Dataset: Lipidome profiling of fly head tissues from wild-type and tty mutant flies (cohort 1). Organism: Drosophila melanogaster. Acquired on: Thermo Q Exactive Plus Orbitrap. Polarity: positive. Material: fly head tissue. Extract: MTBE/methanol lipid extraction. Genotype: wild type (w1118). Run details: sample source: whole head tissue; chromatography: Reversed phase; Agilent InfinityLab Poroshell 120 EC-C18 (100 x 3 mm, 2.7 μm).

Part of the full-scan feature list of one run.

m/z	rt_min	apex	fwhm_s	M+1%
683.509	13.19	8.8e5	7	-
732.554	13.20	2.1e8	10	46
502.447	13.20	1.7e7	9	31
754.536	13.20	1.5e6	9	53
786.581	13.20	1.1e6	9	-
702.507	13.22	7.4e6	9	40
718.583	13.22	4.7e6	9	41
467.409	13.22	3.5e6	9	37
770.569	13.23	8.4e6	10	51
599.504	13.26	1.1e6	11	56
740.522	13.27	2.3e8	10	45
762.504	13.27	1.6e6	10	55
721.558	13.28	2.4e6	14	25
841.643	13.28	8.4e5	8	47
712.489	13.31	1.1e6	10	-
690.507	13.31	1.3e8	10	41
720.554	13.31	5.2e6	14	-
663.545	13.33	4.2e6	9	45
549.488	13.33	1.5e6	9	38
702.589	13.33	9.8e5	6	-
762.580	13.34	1.5e6	12	-
678.507	13.35	1.4e6	10	43
758.569	13.37	4.5e8	12	48
536.166	13.37	2.6e6	11	35
693.516	13.37	2.0e6	9	-
493.425	13.38	8.1e5	14	34
528.462	13.40	7.9e6	13	38
728.522	13.40	4.5e6	13	48
746.569	13.41	1.4e7	13	47
753.613	13.41	6.4e6	13	47
675.544	13.41	2.4e6	10	36
516.462	13.41	2.2e6	11	34
755.619	13.44	8.2e5	12	-
748.575	13.44	1.7e6	12	-
787.594	13.46	5.2e6	13	19
705.553	13.46	1.2e6	11	-
716.523	13.49	3.0e8	11	43
687.544	13.49	9.3e6	12	43
700.528	13.49	3.7e6	8	38
575.504	13.49	2.1e6	11	48
806.567	13.49	8.6e5	13	50
784.584	13.50	2.1e8	12	49
817.643	13.50	1.5e6	10	43
803.626	13.50	8.9e5	10	51
704.523	13.51	7.9e6	11	48
554.478	13.51	2.9e6	10	39
744.598	13.52	2.9e6	8	-
518.493	13.53	7.6e5	9	-
575.482	13.53	7.2e5	4	51
542.478	13.57	1.6e6	13	38
745.602	13.57	1.4e6	10	-
734.570	13.57	7.2e7	11	46
772.585	13.57	1.7e7	12	46
745.547	13.57	4.0e6	13	-
692.568	13.61	1.6e6	8	-
764.519	13.61	1.2e6	13	47
742.538	13.62	1.8e8	14	47
689.559	13.62	8.6e7	11	-
548.540	13.62	8.5e5	11	39
843.659	13.63	8.6e5	13	-
690.563	13.64	3.7e7	12	23
764.597	13.64	8.3e5	11	-
676.528	13.64	8.3e5	9	-
762.591	13.65	3.1e7	11	-
730.538	13.65	9.9e6	13	45
601.519	13.65	1.3e6	14	-
580.494	13.65	1.2e6	11	38
692.523	13.67	4.7e6	10	44
728.604	13.67	1.4e6	10	47
760.585	13.68	2.4e8	11	47
763.594	13.68	5.7e6	11	-
495.441	13.68	3.5e6	11	35
544.457	13.68	1.7e6	10	37
513.452	13.68	1.3e6	8	-
530.478	13.70	1.9e7	10	34
744.589	13.70	7.6e5	7	44
538.520	13.70	3.7e6	11	37
520.509	13.71	1.2e6	9	38
748.585	13.72	5.4e6	13	46
610.184	13.73	4.5e6	10	42
819.659	13.73	1.1e6	12	-
458.420	13.73	7.5e5	11	-
568.494	13.73	7.2e5	17	39
718.538	13.74	2.5e8	11	44
702.544	13.74	4.2e6	11	-
577.519	13.74	2.2e6	10	43
805.643	13.74	7.5e5	11	62
691.576	13.76	5.7e6	11	-
703.547	13.76	1.9e6	9	-
786.600	13.79	1.5e8	13	49
557.497	13.79	5.6e6	11	18
692.579	13.79	2.8e6	11	29
706.539	13.79	1.3e6	13	-
521.457	13.79	1.1e6	12	47
820.662	13.79	7.9e5	12	21
775.604	13.80	3.7e6	14	-
577.504	13.80	1.3e6	2	36
556.494	13.82	1.4e7	12	-
774.601	13.82	7.8e6	15	-
789.609	13.82	3.6e6	13	17
703.575	13.82	2.6e6	12	42
776.607	13.83	1.1e6	15	-
570.473	13.83	1.1e6	10	31
812.616	13.83	8.6e5	15	-
747.562	13.85	4.2e6	13	-
770.605	13.86	8.4e5	12	-
845.674	13.88	1.1e6	11	55
603.535	13.89	1.5e6	12	-
544.494	13.89	1.4e6	12	44
744.554	13.89	2.1e8	14	46
584.516	13.89	1.1e6	12	16
582.509	13.92	1.2e7	12	41
766.535	13.92	1.3e6	15	54
311.258	13.92	1.1e6	15	-
716.579	13.92	8.7e5	14	-
728.559	13.93	1.6e8	12	46
587.540	13.93	1.0e6	10	-
678.544	13.94	1.2e6	10	-
829.679	13.94	9.8e5	11	-
715.576	13.95	1.7e6	14	-
546.525	13.95	1.7e6	9	-
570.509	13.96	3.9e6	11	39
800.616	13.96	8.6e5	13	-
762.600	13.98	2.6e7	12	49
684.203	13.99	5.0e6	10	59
717.591	14.02	3.0e7	10	44
704.559	14.02	1.8e7	10	43
608.525	14.02	7.0e6	11	-
770.569	14.02	2.9e6	10	45
750.540	14.02	1.1e6	12	-
720.555	14.02	7.0e6	11	51
790.622	14.02	4.4e6	11	-
756.634	14.02	1.0e6	9	48
772.621	14.04	5.6e6	12	47
609.528	14.04	2.8e6	11	25
788.616	14.05	3.3e7	12	48
680.480	14.05	1.2e6	11	-
663.454	14.06	3.9e6	12	51
764.574	14.06	1.4e6	11	52
791.625	14.06	8.9e5	11	-
746.568	14.09	6.3e7	14	45
566.551	14.09	1.1e7	12	39
733.583	14.09	4.6e6	12	-
558.509	14.09	3.9e6	12	-
750.558	14.09	9.6e5	12	-
774.627	14.09	8.3e5	8	18
832.698	14.09	7.2e5	12	-
548.540	14.11	2.9e6	12	-
572.489	14.11	2.6e6	11	35
523.472	14.11	8.0e5	9	-
559.513	14.12	1.3e6	11	-
749.577	14.12	1.2e6	13	-
730.575	14.15	2.3e8	14	46
634.541	14.15	3.0e6	12	44
549.544	14.15	1.2e6	12	19
597.528	14.15	8.3e5	18	-
831.695	14.18	1.4e6	14	-
817.679	14.18	8.4e5	13	54
584.525	14.19	4.2e7	11	40
719.608	14.19	1.9e6	12	54
752.556	14.19	1.9e6	16	-
589.556	14.19	1.5e6	12	41
598.504	14.20	3.7e6	10	37
814.632	14.20	2.7e6	11	49
596.525	14.20	1.8e6	18	-
550.492	14.21	1.1e6	11	26
567.498	14.21	1.5e6	10	-
772.585	14.22	7.8e6	12	51
568.567	14.22	1.3e6	10	44
718.575	14.22	9.1e5	9	42
758.221	14.23	4.2e6	11	67
549.488	14.23	3.0e6	11	-
311.258	14.23	1.9e6	13	24
756.590	14.24	2.4e7	12	-
575.504	14.24	1.2e6	10	-
572.525	14.24	1.1e6	11	-
753.559	14.24	9.0e5	16	-
589.480	14.24	8.3e5	7	-
610.541	14.27	2.9e7	11	-
757.593	14.27	1.1e7	12	-
612.547	14.27	2.5e6	10	-
580.567	14.27	7.5e5	11	45
622.541	14.29	7.2e5	12	-
698.255	14.32	1.4e6	10	61
732.589	14.33	6.4e7	10	41
611.544	14.33	1.2e7	11	-
598.541	14.33	7.8e6	11	40
624.520	14.33	5.7e6	10	39
706.575	14.33	3.4e6	12	47
574.556	14.33	7.9e5	9	43
615.496	14.33	7.7e5	9	37
790.633	14.33	7.4e5	10	60
637.560	14.33	4.3e6	11	23
605.585	14.33	1.7e6	9	35
565.567	14.33	9.6e5	11	-
754.573	14.33	8.8e5	12	46
636.556	14.37	9.6e6	11	-
651.539	14.37	1.2e6	11	-
612.521	14.37	8.7e5	9	40
748.585	14.39	8.4e5	9	58
